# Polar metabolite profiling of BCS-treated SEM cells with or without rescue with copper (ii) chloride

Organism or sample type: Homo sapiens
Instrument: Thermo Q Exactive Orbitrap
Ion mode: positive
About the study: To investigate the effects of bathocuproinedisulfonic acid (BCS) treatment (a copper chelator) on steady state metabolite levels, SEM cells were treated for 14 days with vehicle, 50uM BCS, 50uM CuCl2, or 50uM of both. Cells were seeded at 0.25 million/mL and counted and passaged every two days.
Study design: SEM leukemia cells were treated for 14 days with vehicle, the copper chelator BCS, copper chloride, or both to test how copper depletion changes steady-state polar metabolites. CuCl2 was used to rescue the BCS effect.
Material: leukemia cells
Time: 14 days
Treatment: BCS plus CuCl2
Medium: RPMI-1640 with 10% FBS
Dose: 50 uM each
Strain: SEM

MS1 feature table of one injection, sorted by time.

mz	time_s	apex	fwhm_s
398.768	1152	3.1e5	24
260.857	1152	2.3e5	21
460.769	1152	1.8e5	23
218.866	1152	1.8e5	23
360.813	1152	1.7e5	23
622.722	1152	1.5e5	26
498.725	1152	1.3e5	26
161.905	1152	1.3e5	21
536.682	1152	1.3e5	21
598.680	1152	1.3e5	24
558.661	1152	1.2e5	27
662.678	1152	1.0e5	23
400.766	1152	1.0e5	24
438.722	1152	9.7e4	26
624.720	1152	8.8e4	18
494.689	1152	8.0e4	18
500.723	1152	7.7e4	24
620.659	1152	7.2e4	17
462.767	1152	7.0e4	26
562.721	1152	6.8e4	24
600.679	1152	6.5e4	26
138.919	1153	2.5e5	23
356.777	1153	2.3e5	23
234.840	1153	1.8e5	18
199.180	1153	1.4e5	81
278.829	1153	1.4e5	17
378.784	1153	1.3e5	20
798.589	1153	1.2e5	20
698.632	1153	1.1e5	20
252.049	1153	8.0e4	43
160.908	1153	7.4e4	15
318.782	1153	7.4e4	18
176.882	1153	6.9e4	15
736.591	1153	6.5e4	18
282.146	1153	6.2e4	46
232.842	1155	5.7e5	18
316.784	1155	5.1e5	20
276.831	1155	4.8e5	18
436.724	1155	2.4e5	24
476.743	1155	2.1e5	20
172.919	1155	1.8e5	27
372.750	1155	1.8e5	20
560.723	1155	1.5e5	26
514.699	1155	1.3e5	18
338.830	1155	9.9e4	20
117.091	1155	9.0e4	75
574.635	1155	8.9e4	23
478.741	1155	8.6e4	21
578.696	1155	8.2e4	21
198.923	1155	7.8e4	23
636.634	1155	7.1e4	24
370.752	1156	4.5e5	18
180.871	1156	3.1e5	18
414.742	1156	2.7e5	18
660.679	1156	1.8e5	23
243.980	1156	1.3e5	35
176.867	1156	1.3e5	20
254.865	1156	1.2e5	23
760.630	1156	1.2e5	20
762.630	1156	9.5e4	17
776.604	1156	9.4e4	17
80.049	1156	8.6e4	78
239.128	1156	7.6e4	73
266.152	1156	7.5e4	37
73.065	1156	6.9e4	73
376.786	1158	3.4e5	18
176.869	1158	1.5e5	20
452.698	1158	1.4e5	18
676.649	1158	1.2e5	20
416.740	1158	1.1e5	21
149.117	1158	1.1e5	75
191.128	1158	9.0e4	72
678.648	1158	9.0e4	15
640.695	1158	8.5e4	18
454.696	1158	6.7e4	20
516.697	1158	6.5e4	18
576.698	1159	1.6e5	20
638.696	1159	1.6e5	18
492.691	1159	9.6e4	26
228.885	1159	7.4e4	26
552.657	1159	7.0e4	17
237.169	1159	6.4e4	69
614.650	1161	8.5e4	20
800.587	1161	7.8e4	20
836.540	1161	6.4e4	17
193.143	1164	1.1e5	76
203.223	1166	1.1e5	70
251.054	1166	6.4e4	41
123.055	1167	8.0e4	75
250.897	1167	6.5e4	29
168.123	1170	8.1e4	73
125.096	1175	6.2e4	70
404.776	1176	1.1e5	15
266.866	1179	3.0e5	19
322.831	1179	2.1e5	15
306.857	1179	1.4e5	19
388.803	1181	8.2e4	16
372.828	1181	6.8e4	16
394.845	1181	6.2e4	26
190.199	1183	1.0e5	76
86.060	1183	7.9e4	76
421.172	1183	7.3e4	58
89.107	1184	1.2e5	36
102.128	1186	3.5e5	75
194.118	1186	2.2e5	75
205.191	1186	2.0e5	78
161.165	1186	1.8e5	82
290.884	1186	1.2e5	20
168.138	1186	1.1e5	79
239.148	1186	8.0e4	73
241.154	1186	7.8e4	69
195.088	1186	7.2e4	73
202.918	1186	7.1e4	23
383.216	1186	6.2e4	70
119.040	1187	2.2e5	37
154.044	1187	2.0e5	76
270.148	1187	1.6e5	23
141.051	1187	1.5e5	43
130.050	1187	9.0e4	72
129.147	1187	6.3e4	68
250.891	1189	1.8e5	22
390.876	1189	1.4e5	20
184.920	1189	1.3e5	25
312.899	1189	1.2e5	23
454.813	1190	6.4e4	23
120.024	1192	1.5e5	40
205.086	1192	1.2e5	84
97.991	1192	6.5e4	58
234.918	1193	1.2e5	16
438.839	1195	1.0e5	16
378.872	1195	9.1e4	20
378.899	1195	6.7e4	12
233.968	1197	1.2e5	17
168.946	1197	9.0e4	17
297.959	1197	8.7e4	16
186.944	1197	8.3e4	16
137.050	1197	8.2e4	36
452.880	1197	7.3e4	11
216.011	1197	7.0e4	25
197.017	1198	1.9e5	29
244.190	1198	1.5e5	79
257.968	1198	7.3e4	17
315.970	1198	6.3e4	14
1044.615	1708	6.5e4	33
1061.644	1708	1.4e5	34
1060.640	1709	1.7e5	33
1043.612	1709	8.4e4	29
